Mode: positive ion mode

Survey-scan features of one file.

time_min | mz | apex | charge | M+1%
4.50 | 112.016 | 2.4e1 | - | -
4.51 | 374.231 | 1.9e1 | - | -
4.52 | 596.158 | 4.2e1 | - | -
4.52 | 332.212 | 2.7e1 | - | -
4.53 | 682.128 | 2.3e1 | - | -
4.54 | 100.511 | 1.4e1 | - | -
4.55 | 117.945 | 7.6e0 | - | -
4.56 | 157.999 | 1.7e1 | - | -
4.56 | 110.019 | 1.6e1 | - | -
4.58 | 112.961 | 1.5e1 | - | -
4.60 | 130.965 | 4.8e1 | - | -
4.60 | 111.979 | 1.5e1 | - | -
4.60 | 130.008 | 1.2e1 | - | -
4.61 | 186.955 | 2.8e1 | - | -
4.61 | 593.152 | 1.5e1 | - | -
4.62 | 581.152 | 1.2e1 | - | -
4.62 | 356.220 | 1.0e1 | - | -
4.63 | 163.129 | 1.2e1 | - | -
4.63 | 611.172 | 9.1e0 | - | -
4.64 | 593.145 | 4.6e1 | - | -
4.64 | 342.142 | 2.3e1 | - | -
4.64 | 670.175 | 1.2e1 | - | -
4.65 | 130.000 | 8.4e0 | - | -
4.66 | 359.145 | 2.7e1 | - | -
4.67 | 609.192 | 2.8e1 | - | -
4.68 | 759.219 | 1.6e1 | - | -
4.68 | 115.968 | 1.4e1 | - | -
4.68 | 165.055 | 3.5e1 | - | -
4.69 | 331.153 | 5.5e1 | - | -
4.69 | 577.145 | 4.6e1 | - | -
4.70 | 263.095 | 1.9e1 | - | -
4.70 | 100.509 | 1.3e1 | - | -
4.72 | 450.118 | 4.3e1 | - | -
4.74 | 112.016 | 2.0e1 | - | -
4.75 | 340.074 | 1.2e1 | - | -
4.76 | 111.020 | 3.8e1 | - | -
4.76 | 171.994 | 1.1e1 | - | -
4.77 | 154.991 | 1.8e1 | - | -
4.79 | 158.001 | 1.6e1 | - | -
4.79 | 102.088 | 1.4e1 | - | -
4.79 | 186.955 | 3.0e1 | - | -
4.80 | 182.979 | 1.3e1 | - | -
4.81 | 110.018 | 1.4e1 | - | -
4.82 | 207.068 | 2.4e1 | - | -
4.83 | 102.092 | 1.6e1 | - | -
4.85 | 679.085 | 1.7e1 | - | -
4.85 | 855.123 | 3.7e1 | - | -
4.85 | 824.606 | 1.3e1 | - | -
4.86 | 795.124 | 4.7e1 | - | -
4.86 | 1226.228 | 8.1e0 | - | -
4.87 | 177.055 | 5.6e1 | - | -
4.87 | 775.629 | 2.1e1 | - | -
4.87 | 800.197 | 1.9e1 | - | -
4.87 | 413.561 | 1.2e1 | - | -
4.88 | 793.190 | 5.1e1 | - | -
4.88 | 413.066 | 3.4e1 | - | -
4.88 | 827.122 | 3.3e1 | - | -
4.88 | 649.088 | 3.2e1 | - | -
4.88 | 797.660 | 2.8e1 | 2 | 139
4.89 | 648.077 | 3.8e1 | - | -
4.89 | 819.202 | 1.0e1 | - | -
4.90 | 347.077 | 5.4e1 | 1 | 26
4.90 | 385.124 | 3.9e1 | - | -
4.90 | 509.133 | 2.4e1 | - | -
4.91 | 595.158 | 4.4e1 | - | -
4.91 | 100.509 | 1.0e1 | - | -
4.92 | 102.091 | 1.9e1 | - | -
4.94 | 110.016 | 1.4e1 | - | -
4.95 | 137.986 | 8.1e0 | - | -
4.96 | 577.161 | 3.7e1 | - | -
4.96 | 111.984 | 2.5e1 | - | -
4.96 | 130.009 | 1.0e1 | - | -
4.97 | 596.164 | 1.6e1 | - | -
4.97 | 171.999 | 1.6e1 | - | -
4.97 | 102.086 | 1.4e1 | - | -
4.97 | 581.160 | 9.1e0 | - | -
4.98 | 182.189 | 5.7e1 | - | -
4.98 | 128.955 | 4.3e1 | - | -
4.99 | 112.957 | 1.7e1 | - | -
5.01 | 159.966 | 1.4e1 | - | -
5.03 | 569.314 | 2.6e1 | - | -
5.04 | 773.191 | 9.1e0 | - | -
5.05 | 128.952 | 5.6e1 | - | -
5.05 | 100.509 | 1.1e1 | - | -
5.07 | 158.002 | 1.9e1 | - | -
5.07 | 159.966 | 1.3e1 | - | -
5.07 | 139.018 | 7.6e0 | - | -
5.08 | 115.966 | 1.8e1 | - | -
5.08 | 114.970 | 1.2e1 | - | -
5.08 | 110.014 | 1.1e1 | - | -
5.10 | 186.959 | 4.1e1 | - | -
5.12 | 317.025 | 3.3e1 | - | -
5.12 | 627.189 | 2.3e1 | - | -
5.12 | 182.985 | 1.3e1 | - | -
5.14 | 115.969 | 1.6e1 | - | -
5.15 | 141.959 | 5.3e1 | - | -
5.15 | 802.232 | 2.6e1 | - | -
5.15 | 787.211 | 2.2e1 | - | -
5.16 | 801.218 | 5.6e1 | - | -
5.17 | 639.188 | 3.7e1 | - | -
